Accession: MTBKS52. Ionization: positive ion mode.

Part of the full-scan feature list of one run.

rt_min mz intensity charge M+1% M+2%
16.70 577.549 2.2e1 - - -
16.70 605.586 1.7e1 - - -
16.70 625.671 1.6e1 - - -
16.70 532.481 1.2e1 - - -
16.71 644.604 1.9e1 - - -
16.71 587.539 1.6e1 - - -
16.71 136.023 1.4e1 - - -
16.71 399.305 1.4e1 - - -
16.71 572.503 1.1e1 - - -
16.71 552.546 2.6e1 - - -
16.72 146.982 4.0e1 - - -
16.72 139.989 1.6e1 - - -
16.72 141.956 9.1e0 - - -
16.73 586.524 1.4e1 - - -
16.73 555.574 1.3e1 - - -
16.73 690.678 1.2e1 - - -
16.73 523.492 1.1e1 - - -
16.74 662.655 1.9e1 - - -
16.74 534.510 1.8e1 - - -
16.74 585.517 1.3e1 - - -
16.74 124.092 1.2e1 - - -
16.74 679.624 7.1e0 - - -
16.75 592.585 3.4e1 - - -
16.75 552.552 3.1e1 - - -
16.75 582.597 2.7e1 - - -
16.75 658.651 1.5e1 - - -
16.75 656.607 1.3e1 - - -
16.75 511.500 7.8e0 - - -
16.76 539.543 1.7e1 - - -
16.76 496.487 1.4e1 - - -
16.76 171.153 8.0e0 - - -
16.77 646.627 3.1e1 - - -
16.77 549.521 2.0e1 - - -
16.77 526.541 1.6e1 - - -
16.77 598.527 9.6e0 - - -
16.77 590.567 3.3e1 - - -
16.77 614.559 2.2e1 - - -
16.77 524.520 2.2e1 - - -
16.77 653.666 8.1e0 - - -
16.77 140.996 7.1e0 - - -
16.78 557.103 3.5e1 - - -
16.78 551.536 1.8e1 - - -
16.78 492.462 6.1e0 - - -
16.79 566.198 2.5e1 - - -
16.79 580.195 2.2e1 - - -
16.79 545.110 1.8e1 - - -
16.79 533.471 1.0e1 - - -
16.79 527.528 1.0e1 - - -
16.79 173.082 9.1e0 - - -
16.79 142.100 6.1e0 - - -
16.80 565.195 3.1e1 - - -
16.80 406.330 3.0e1 - - -
16.80 522.506 2.1e1 - - -
16.80 184.990 1.3e1 - - -
16.81 580.572 4.0e1 - - -
16.81 608.608 3.4e1 - - -
16.81 536.520 2.9e1 - - -
16.81 568.576 2.8e1 - - -
16.81 521.147 2.2e1 - - -
16.81 688.674 1.7e1 - - -
16.81 259.157 1.2e1 - - -
16.82 566.569 3.8e1 - - -
16.82 562.537 2.7e1 - - -
16.82 610.622 2.3e1 - - -
16.82 550.520 2.2e1 - - -
16.82 577.553 1.8e1 - - -
16.82 712.670 8.1e0 - - -
16.82 630.589 2.4e1 - - -
16.82 136.026 1.2e1 - - -
16.82 226.959 1.0e1 - - -
16.83 542.567 1.5e1 - - -
16.83 170.099 1.4e1 - - -
16.83 663.447 1.1e1 - - -
16.84 182.191 3.2e1 1 22 -
16.84 124.090 1.6e1 - - -
16.85 604.584 3.0e1 - - -
16.85 146.986 3.0e1 - - -
16.85 567.556 2.7e1 - - -
16.85 112.089 1.5e1 - - -
16.86 102.130 4.0e1 - - -
16.86 672.648 1.7e1 - - -
16.86 226.954 1.6e1 - - -
16.87 620.605 3.1e1 - - -
16.87 576.557 2.9e1 - - -
16.87 622.626 2.8e1 - - -
16.87 619.593 2.0e1 - - -
16.87 510.495 1.8e1 - - -
16.87 607.605 1.7e1 - - -
16.87 693.661 1.2e1 - - -
16.87 640.666 1.1e1 - - -
16.87 436.352 9.1e0 - - -
16.88 714.666 8.1e0 - - -
16.88 751.531 7.3e0 - - -
16.88 651.663 1.7e1 - - -
16.88 680.691 1.6e1 - - -
16.88 438.407 8.1e0 - - -
16.88 185.119 8.1e0 - - -
16.89 535.494 1.4e1 - - -
16.89 724.672 6.1e0 - - -
16.90 146.983 3.1e1 - - -
16.90 149.026 1.4e1 - - -
16.90 571.483 1.3e1 - - -
16.90 656.603 1.2e1 - - -
16.90 518.464 1.2e1 - - -
16.91 620.617 3.7e1 - - -
16.91 581.580 2.4e1 - - -
16.91 140.998 6.1e0 - - -
16.92 710.632 1.1e1 - - -
16.92 105.956 9.9e0 - - -
16.92 143.963 7.1e0 - - -
16.93 182.194 3.2e1 - - -
16.93 170.100 1.5e1 - - -
16.93 505.454 1.0e1 - - -
16.93 716.690 9.1e0 - - -
16.94 618.598 3.4e1 - - -
16.94 632.608 3.0e1 - - -
16.94 579.563 2.7e1 - - -
16.94 646.609 2.4e1 - - -
16.94 605.583 2.1e1 - - -
16.94 588.540 2.1e1 - - -
16.94 215.129 1.6e1 - - -
16.94 688.679 1.5e1 - - -
16.94 532.488 1.2e1 - - -
16.94 640.592 1.0e1 - - -
16.94 584.618 9.1e0 - - -
16.95 391.295 3.5e1 - - -
16.95 674.657 2.1e1 - - -
16.95 600.549 1.4e1 - - -
16.95 158.962 1.1e1 - - -
16.95 488.383 6.1e0 - - -
16.96 630.604 1.6e1 - - -
16.96 112.017 9.1e0 - - -
16.97 191.142 8.1e0 - - -
16.98 211.170 3.5e1 - - -
16.99 340.036 2.8e1 - - -
16.99 209.158 2.1e1 - - -
16.99 638.646 2.0e1 - - -
16.99 657.612 7.1e0 - - -
17.00 102.127 3.6e1 - - -
17.00 568.570 3.0e1 - - -
17.00 679.690 1.9e1 - - -
17.00 602.575 1.9e1 - - -
17.00 376.327 1.9e1 - - -
17.00 254.254 1.9e1 - - -
17.00 629.572 9.6e0 - - -
17.00 704.723 1.2e1 - - -
17.00 751.483 5.1e0 - - -
17.01 341.263 1.2e1 - - -
17.02 182.191 3.1e1 - - -
17.02 184.990 1.1e1 - - -
17.03 619.582 2.5e1 - - -
17.03 562.531 2.4e1 - - -
17.03 589.548 1.9e1 - - -
17.03 558.496 1.4e1 - - -
17.04 391.292 3.2e1 - - -
17.04 660.654 2.9e1 - - -
17.04 624.645 2.6e1 - - -
17.04 609.622 2.2e1 - - -
17.04 539.547 1.9e1 - - -
17.04 512.518 1.5e1 - - -
17.05 695.704 9.8e0 - - -
17.05 708.739 9.1e0 - - -
17.06 636.647 3.7e1 - - -
17.06 217.109 2.9e1 - - -
17.06 532.477 1.2e1 - - -
17.06 149.021 1.1e1 - - -
17.06 605.570 2.5e1 - - -
17.06 520.478 1.8e1 - - -
17.06 130.159 5.1e0 - - -
17.07 554.570 3.6e1 - - -
17.07 574.529 2.8e1 - - -
17.07 614.564 2.4e1 - - -
17.07 631.583 2.4e1 - - -
17.07 567.577 2.2e1 - - -
17.07 600.538 2.0e1 - - -
17.07 226.960 1.7e1 - - -
17.07 509.481 1.6e1 - - -
17.08 158.970 1.7e1 - - -
17.08 545.473 1.5e1 - - -
17.08 147.936 1.2e1 - - -
17.08 720.735 1.0e1 - - -
17.09 566.569 3.5e1 - - -
17.09 624.635 3.3e1 - - -
17.09 593.586 3.2e1 - - -
17.09 623.638 2.0e1 - - -
17.09 518.473 1.3e1 - - -
17.09 713.689 1.0e1 - - -
17.09 173.075 8.5e0 - - -
17.10 587.537 2.4e1 - - -
17.10 560.507 2.3e1 - - -
17.10 129.991 2.2e1 - - -
17.10 567.561 2.1e1 - - -
17.10 570.593 2.0e1 - - -
17.10 352.818 5.1e0 - - -
17.11 550.534 3.8e1 - - -
17.11 672.636 2.4e1 - - -
17.11 617.573 2.1e1 - - -
17.11 136.024 1.2e1 - - -
17.12 606.589 3.8e1 - - -
17.12 538.539 3.5e1 - - -
